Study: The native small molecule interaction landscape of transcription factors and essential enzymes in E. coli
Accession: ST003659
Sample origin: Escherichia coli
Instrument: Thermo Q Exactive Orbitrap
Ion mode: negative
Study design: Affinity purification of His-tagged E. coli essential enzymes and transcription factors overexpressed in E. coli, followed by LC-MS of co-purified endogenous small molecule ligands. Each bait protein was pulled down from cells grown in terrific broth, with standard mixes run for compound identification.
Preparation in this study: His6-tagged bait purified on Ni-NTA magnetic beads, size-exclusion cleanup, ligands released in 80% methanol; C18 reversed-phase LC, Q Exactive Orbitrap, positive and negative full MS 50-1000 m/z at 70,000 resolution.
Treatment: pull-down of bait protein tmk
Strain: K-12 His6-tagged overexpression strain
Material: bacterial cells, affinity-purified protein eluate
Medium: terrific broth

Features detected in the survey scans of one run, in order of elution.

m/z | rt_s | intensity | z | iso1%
170.118 | 37 | 1.1e4 | - | -
107.016 | 37 | 1.0e4 | - | -
221.118 | 40 | 1.3e4 | - | -
269.103 | 40 | 1.1e4 | - | -
277.144 | 41 | 1.3e4 | - | -
231.005 | 41 | 1.0e4 | - | -
362.891 | 41 | 9.5e3 | - | -
225.076 | 42 | 1.1e4 | - | -
148.039 | 43 | 1.1e4 | - | -
200.136 | 43 | 9.0e3 | - | -
241.976 | 45 | 4.9e4 | - | -
309.170 | 45 | 1.2e4 | - | -
141.029 | 45 | 1.1e4 | - | -
216.032 | 46 | 1.1e4 | - | -
146.992 | 47 | 1.5e4 | - | -
120.080 | 47 | 1.0e4 | - | -
135.080 | 47 | 9.9e3 | - | -
242.212 | 49 | 1.5e4 | - | -
205.086 | 49 | 1.2e4 | - | -
312.914 | 49 | 1.2e4 | - | -
161.081 | 49 | 1.1e4 | - | -
310.877 | 49 | 9.2e3 | - | -
168.102 | 50 | 9.7e3 | - | -
139.998 | 55 | 1.3e5 | - | -
228.798 | 55 | 1.3e5 | - | -
253.092 | 55 | 1.3e5 | - | -
217.034 | 55 | 1.2e5 | - | -
196.024 | 55 | 1.2e5 | - | -
173.008 | 55 | 1.2e5 | - | -
120.995 | 55 | 1.1e5 | - | -
218.041 | 55 | 1.0e5 | - | -
158.992 | 55 | 9.6e4 | - | -
124.039 | 55 | 9.3e4 | - | -
249.061 | 55 | 9.0e4 | - | -
199.024 | 55 | 8.9e4 | - | -
261.061 | 55 | 7.1e4 | - | -
151.006 | 55 | 6.2e4 | - | -
124.990 | 55 | 4.9e4 | - | -
124.003 | 56 | 1.3e5 | - | -
259.082 | 56 | 1.3e5 | - | -
184.061 | 56 | 1.3e5 | - | -
170.045 | 56 | 1.3e5 | - | -
243.050 | 56 | 1.2e5 | - | -
353.145 | 56 | 1.2e5 | - | -
309.119 | 56 | 1.2e5 | - | -
247.082 | 56 | 1.1e5 | - | -
369.176 | 56 | 1.1e5 | - | -
111.007 | 56 | 1.0e5 | - | -
169.050 | 56 | 1.0e5 | - | -
167.034 | 56 | 9.8e4 | - | -
341.145 | 56 | 9.8e4 | - | -
263.077 | 56 | 9.7e4 | - | -
275.077 | 56 | 9.3e4 | - | -
325.150 | 56 | 9.3e4 | - | -
265.093 | 56 | 9.2e4 | - | -
257.066 | 56 | 9.0e4 | - | -
114.018 | 56 | 9.0e4 | - | -
251.077 | 56 | 8.9e4 | - | -
307.140 | 56 | 8.9e4 | - | -
227.055 | 56 | 8.7e4 | - | -
149.951 | 56 | 8.6e4 | - | -
181.013 | 56 | 8.5e4 | - | -
355.161 | 56 | 8.3e4 | - | -
242.066 | 56 | 8.3e4 | - | -
139.002 | 56 | 8.3e4 | - | -
277.093 | 56 | 8.1e4 | - | -
213.040 | 56 | 8.1e4 | - | -
169.013 | 56 | 8.1e4 | - | -
443.213 | 56 | 8.0e4 | - | -
105.018 | 56 | 8.0e4 | - | -
295.103 | 56 | 7.3e4 | - | -
210.040 | 56 | 7.3e4 | - | -
138.055 | 56 | 6.4e4 | - | -
154.050 | 56 | 6.0e4 | - | -
307.103 | 56 | 5.1e4 | - | -
182.081 | 57 | 1.2e5 | - | -
273.098 | 57 | 1.1e5 | - | -
245.103 | 57 | 1.1e5 | - | -
261.098 | 57 | 1.0e5 | - | -
204.062 | 57 | 9.4e4 | - | -
166.050 | 57 | 9.3e4 | - | -
226.986 | 57 | 9.0e4 | - | -
246.073 | 57 | 8.3e4 | - | -
305.124 | 57 | 7.6e4 | - | -
337.150 | 57 | 7.6e4 | - | -
210.076 | 57 | 7.4e4 | - | -
182.045 | 57 | 6.5e4 | - | -
255.087 | 57 | 6.4e4 | - | -
263.113 | 57 | 6.4e4 | - | -
289.129 | 58 | 1.2e5 | - | -
273.134 | 58 | 1.2e5 | - | -
159.102 | 58 | 1.0e5 | - | -
213.076 | 58 | 1.0e5 | - | -
241.997 | 58 | 9.9e4 | - | -
201.112 | 58 | 9.8e4 | - | -
243.087 | 58 | 9.4e4 | - | -
295.818 | 58 | 9.1e4 | - | -
257.103 | 58 | 8.4e4 | - | -
196.097 | 58 | 7.3e4 | - | -
257.139 | 58 | 6.7e4 | - | -
197.081 | 58 | 6.4e4 | - | -
243.123 | 60 | 1.3e5 | - | -
317.160 | 60 | 1.1e5 | - | -
115.919 | 60 | 1.1e5 | - | -
261.134 | 60 | 1.0e5 | - | -
154.086 | 60 | 9.4e4 | - | -
239.128 | 60 | 7.3e4 | - | -
165.055 | 61 | 1.3e5 | - | -
147.065 | 61 | 1.0e5 | - | -
449.202 | 63 | 1.3e5 | - | -
622.786 | 63 | 1.2e5 | - | -
638.847 | 64 | 1.3e5 | - | -
444.894 | 65 | 1.2e5 | - | -
877.219 | 65 | 1.2e5 | - | -
1001.662 | 67 | 1.3e5 | - | -
302.931 | 67 | 1.3e5 | - | -
769.770 | 67 | 1.2e5 | - | -
124.982 | 67 | 1.1e5 | - | -
212.962 | 67 | 1.1e5 | - | -
164.977 | 67 | 1.0e5 | - | -
1160.626 | 67 | 1.0e5 | - | -
134.972 | 68 | 1.3e5 | - | -
586.817 | 68 | 1.2e5 | - | -
857.375 | 69 | 1.2e5 | - | -
119.052 | 69 | 1.2e5 | - | -
575.802 | 70 | 1.1e5 | - | -
309.950 | 71 | 6.7e4 | - | -
504.831 | 72 | 6.7e4 | - | -
255.943 | 72 | 6.1e4 | - | -
418.855 | 74 | 8.7e4 | - | -
397.362 | 74 | 7.2e4 | - | -
248.913 | 74 | 6.6e4 | - | -
335.397 | 75 | 1.3e5 | - | -
238.928 | 75 | 1.2e5 | - | -
373.884 | 75 | 1.1e5 | - | -
137.890 | 75 | 8.3e4 | - | -
165.076 | 76 | 1.1e5 | - | -
390.831 | 76 | 7.1e4 | - | -
428.834 | 77 | 4.0e4 | - | -
356.903 | 80 | 5.2e4 | - | -
163.039 | 80 | 4.1e4 | - | -
125.899 | 81 | 1.3e5 | - | -
1195.598 | 81 | 3.3e4 | - | -
284.867 | 82 | 9.0e4 | - | -
1032.645 | 82 | 3.3e4 | - | -
122.031 | 82 | 2.9e4 | - | -
244.874 | 83 | 1.0e5 | - | -
138.909 | 83 | 3.3e4 | - | -
207.952 | 83 | 3.3e4 | - | -
171.019 | 84 | 2.8e4 | - | -
219.087 | 86 | 4.5e4 | - | -
158.933 | 86 | 2.6e4 | - | -
203.092 | 88 | 5.6e4 | - | -
203.055 | 88 | 4.2e4 | - | -
118.941 | 88 | 2.8e4 | - | -
180.951 | 88 | 2.7e4 | - | -
229.071 | 88 | 2.6e4 | - | -
214.108 | 89 | 1.3e5 | - | -
257.102 | 89 | 4.2e4 | - | -
217.071 | 89 | 4.0e4 | - | -
243.087 | 89 | 3.1e4 | - | -
178.902 | 90 | 1.3e5 | - | -
136.961 | 90 | 7.9e4 | - | -
245.102 | 90 | 5.2e4 | - | -
212.834 | 90 | 4.6e4 | - | -
149.044 | 90 | 3.4e4 | - | -
959.667 | 90 | 3.1e4 | - | -
114.935 | 90 | 3.1e4 | - | -
275.113 | 90 | 2.4e4 | - | -
135.944 | 90 | 2.3e4 | - | -
167.850 | 90 | 2.3e4 | - | -
215.092 | 92 | 1.2e5 | - | -
277.129 | 92 | 8.6e4 | - | -
156.920 | 92 | 5.5e4 | - | -
214.832 | 92 | 4.4e4 | - | -
259.118 | 92 | 4.1e4 | - | -
169.848 | 92 | 3.2e4 | - | -
247.082 | 92 | 3.2e4 | - | -
228.087 | 92 | 2.1e4 | - | -
111.019 | 93 | 4.6e4 | - | -
168.029 | 93 | 2.9e4 | - | -
261.134 | 93 | 2.9e4 | - | -
269.139 | 94 | 2.2e4 | - | -
190.980 | 94 | 2.0e4 | - | -
242.066 | 94 | 2.0e4 | - | -
170.081 | 95 | 1.2e5 | - | -
198.040 | 95 | 6.0e4 | - | -
289.129 | 95 | 5.0e4 | - | -
152.034 | 97 | 4.6e4 | - | -
126.091 | 97 | 4.1e4 | - | -
228.123 | 97 | 2.0e4 | - | -
234.932 | 97 | 1.7e4 | - | -
329.289 | 98 | 2.4e4 | - | -
195.138 | 98 | 1.8e4 | - | -
116.938 | 98 | 1.8e4 | - | -
1056.649 | 101 | 2.2e4 | - | -
158.045 | 101 | 2.1e4 | - | -
653.793 | 101 | 1.6e4 | - | -
878.713 | 102 | 2.2e4 | - | -
368.383 | 102 | 2.0e4 | - | -
149.955 | 102 | 1.6e4 | - | -
604.783 | 102 | 1.6e4 | - | -
324.859 | 103 | 1.9e4 | - | -
214.942 | 103 | 1.8e4 | - | -
180.988 | 103 | 1.5e4 | - | -
858.718 | 104 | 2.0e4 | - | -
125.899 | 106 | 4.4e4 | - | -
314.899 | 106 | 2.6e4 | - | -
384.875 | 107 | 2.1e4 | - | -
109.039 | 109 | 1.8e4 | - | -
113.034 | 113 | 3.0e4 | - | -
283.191 | 113 | 1.6e4 | - | -
356.000 | 113 | 1.2e4 | - | -
195.138 | 115 | 1.8e4 | - | -
239.059 | 115 | 1.2e4 | - | -
174.949 | 116 | 1.9e4 | - | -
306.859 | 118 | 2.4e4 | - | -
638.770 | 118 | 1.6e4 | - | -
117.045 | 118 | 1.5e4 | - | -
640.780 | 118 | 1.4e4 | - | -
214.908 | 120 | 3.4e4 | - | -
215.009 | 120 | 1.5e4 | - | -
620.782 | 121 | 1.5e4 | - | -
197.902 | 121 | 1.2e4 | - | -
426.840 | 122 | 1.3e4 | - | -
341.288 | 123 | 1.7e4 | - | -
532.805 | 123 | 1.5e4 | - | -
247.170 | 123 | 1.2e4 | - | -
178.933 | 125 | 5.7e4 | - | -
204.912 | 126 | 5.5e4 | - | -
350.870 | 126 | 3.9e4 | - | -
280.880 | 126 | 3.0e4 | - | -
242.883 | 126 | 1.7e4 | - | -
734.733 | 126 | 1.5e4 | - | -
244.905 | 127 | 7.5e4 | - | -
416.842 | 127 | 3.9e4 | - | -
456.834 | 127 | 2.3e4 | - | -
673.766 | 127 | 1.8e4 | - | -
149.079 | 127 | 1.1e4 | - | -
310.877 | 129 | 4.2e4 | - | -
293.175 | 129 | 1.3e4 | - | -
191.070 | 129 | 1.2e4 | - | -
281.878 | 130 | 3.4e4 | - | -
182.930 | 130 | 2.0e4 | - | -
160.948 | 130 | 1.3e4 | - | -
664.746 | 130 | 1.1e4 | - | -
346.852 | 131 | 2.6e4 | - | -
125.899 | 131 | 1.7e4 | - | -
840.698 | 131 | 1.5e4 | - | -
284.898 | 131 | 1.5e4 | - | -
200.941 | 131 | 1.4e4 | - | -
116.938 | 131 | 1.2e4 | - | -
225.076 | 131 | 1.0e4 | - | -
522.806 | 134 | 2.2e4 | - | -
628.770 | 134 | 2.1e4 | - | -
242.212 | 134 | 1.1e4 | - | -
239.201 | 134 | 9.9e3 | - | -
562.798 | 135 | 1.8e4 | - | -
237.134 | 136 | 1.8e4 | - | -
193.923 | 136 | 1.8e4 | - | -
270.812 | 138 | 5.4e4 | - | -
240.887 | 138 | 4.5e4 | - | -
215.905 | 138 | 4.2e4 | - | -
138.940 | 138 | 2.7e4 | - | -
192.925 | 138 | 2.2e4 | - | -
149.933 | 138 | 1.5e4 | - | -
215.055 | 138 | 1.4e4 | - | -
197.902 | 138 | 1.4e4 | - | -
330.880 | 138 | 1.2e4 | - | -
137.891 | 139 | 1.5e4 | - | -
176.894 | 139 | 1.3e4 | - | -
159.084 | 139 | 1.2e4 | - | -
170.118 | 139 | 1.1e4 | - | -
161.063 | 139 | 9.7e3 | - | -
116.958 | 140 | 2.9e4 | - | -
116.024 | 140 | 9.5e3 | - | -
187.115 | 141 | 1.4e4 | - | -
298.247 | 141 | 1.0e4 | - | -
178.071 | 143 | 4.9e4 | - | -
402.006 | 143 | 1.3e4 | - | -
132.995 | 143 | 1.0e4 | - | -
186.121 | 143 | 9.1e3 | - | -
558.781 | 144 | 1.7e4 | - | -
308.855 | 145 | 1.1e4 | - | -
426.838 | 145 | 1.0e4 | - | -
297.134 | 145 | 9.8e3 | - | -
255.160 | 147 | 1.4e4 | - | -
205.086 | 147 | 1.0e4 | - | -
321.870 | 148 | 2.0e4 | - | -
281.139 | 148 | 1.4e4 | - | -
285.271 | 148 | 9.5e3 | - | -
734.732 | 149 | 9.2e3 | - | -
167.107 | 150 | 1.6e4 | - | -
134.922 | 150 | 1.4e4 | - | -
311.222 | 150 | 1.0e4 | - | -
320.872 | 152 | 1.5e4 | - | -
216.903 | 152 | 1.5e4 | - | -
452.817 | 153 | 1.7e4 | - | -
149.096 | 154 | 1.2e4 | - | -
221.118 | 154 | 9.5e3 | - | -
118.050 | 156 | 2.8e4 | - | -
387.842 | 156 | 1.3e4 | - | -
186.121 | 156 | 1.1e4 | - | -
137.891 | 157 | 1.4e4 | - | -
356.000 | 157 | 1.4e4 | - | -
186.157 | 157 | 1.0e4 | - | -
125.899 | 158 | 2.0e4 | - | -
200.894 | 158 | 2.0e4 | - | -
282.948 | 158 | 1.1e4 | - | -
109.941 | 159 | 1.3e4 | - | -
132.065 | 159 | 1.1e4 | - | -
270.215 | 161 | 1.4e4 | - | -
1381.968 | 161 | 1.3e4 | - | -
277.144 | 161 | 1.0e4 | - | -
386.845 | 162 | 1.9e4 | - | -
168.910 | 162 | 1.4e4 | - | -
197.902 | 162 | 1.4e4 | - | -
664.745 | 162 | 1.2e4 | - | -
492.808 | 163 | 1.6e4 | - | -
134.045 | 163 | 1.3e4 | - | -
107.049 | 163 | 1.2e4 | - | -
148.039 | 165 | 1.1e4 | - | -
127.002 | 166 | 1.4e4 | - | -
158.992 | 167 | 1.2e4 | - | -
214.189 | 167 | 1.0e4 | - | -
282.875 | 167 | 1.0e4 | - | -
125.898 | 168 | 2.2e4 | - | -
130.925 | 168 | 2.2e4 | - | -
242.212 | 170 | 1.2e4 | - | -
120.080 | 170 | 1.1e4 | - | -
313.165 | 170 | 1.0e4 | - | -
107.016 | 172 | 1.1e4 | - | -
154.013 | 172 | 1.0e4 | - | -
150.063 | 173 | 1.5e4 | - | -
269.176 | 173 | 1.4e4 | - | -
298.247 | 173 | 1.0e4 | - | -
162.076 | 175 | 2.3e4 | - | -
1381.970 | 175 | 1.5e4 | - | -
242.883 | 175 | 1.1e4 | - | -
117.045 | 176 | 1.4e4 | - | -
116.042 | 177 | 1.3e4 | - | -
269.078 | 179 | 2.7e4 | - | -
270.215 | 179 | 1.3e4 | - | -
223.118 | 179 | 1.2e4 | - | -
193.107 | 179 | 1.2e4 | - | -
114.055 | 180 | 3.1e4 | - | -
300.018 | 180 | 1.7e4 | - | -
355.340 | 181 | 1.3e4 | - | -
178.079 | 181 | 1.1e4 | - | -
161.063 | 181 | 1.1e4 | - | -
271.228 | 182 | 1.6e4 | - | -
309.170 | 184 | 1.2e4 | - | -
110.035 | 185 | 1.1e4 | - | -
226.108 | 186 | 1.5e4 | - | -
244.985 | 186 | 1.1e4 | - | -
161.081 | 186 | 1.1e4 | - | -
247.082 | 188 | 1.5e4 | - | -
196.024 | 188 | 1.5e4 | - | -
204.087 | 188 | 1.3e4 | - | -
239.059 | 188 | 1.1e4 | - | -
220.146 | 189 | 1.2e5 | - | -
125.899 | 189 | 4.5e4 | - | -
247.170 | 189 | 2.5e4 | - | -
201.039 | 189 | 1.3e4 | - | -
191.070 | 189 | 1.1e4 | - | -
224.077 | 190 | 4.2e4 | - | -
402.006 | 190 | 1.6e4 | - | -
179.107 | 190 | 1.1e4 | - | -
149.080 | 191 | 1.1e4 | - | -
251.128 | 191 | 1.0e4 | - | -
356.000 | 193 | 1.3e4 | - | -
132.065 | 193 | 1.2e4 | - | -
205.086 | 193 | 1.2e4 | - | -
240.124 | 194 | 1.5e4 | - | -
227.986 | 194 | 1.3e4 | - | -
181.013 | 194 | 1.2e4 | - | -
161.063 | 194 | 1.1e4 | - | -
210.040 | 195 | 1.5e4 | - | -
249.097 | 195 | 1.4e4 | - | -
211.060 | 195 | 1.4e4 | - | -
247.118 | 195 | 1.2e4 | - | -
245.066 | 197 | 1.4e4 | - | -
174.949 | 197 | 1.4e4 | - | -
107.016 | 197 | 1.3e4 | - | -
314.033 | 197 | 1.2e4 | - | -
237.087 | 199 | 2.0e4 | - | -
258.134 | 199 | 1.9e4 | - | -
261.098 | 199 | 1.8e4 | - | -
196.024 | 199 | 1.4e4 | - | -
286.002 | 199 | 1.3e4 | - | -
293.175 | 200 | 1.4e4 | - | -
270.215 | 200 | 1.4e4 | - | -
167.107 | 200 | 1.3e4 | - | -
186.084 | 200 | 1.3e4 | - | -
148.039 | 200 | 1.1e4 | - | -
169.069 | 202 | 1.8e4 | - | -
269.176 | 202 | 1.3e4 | - | -
136.961 | 202 | 1.2e4 | - | -
132.065 | 203 | 1.1e4 | - | -
152.985 | 204 | 1.3e4 | - | -
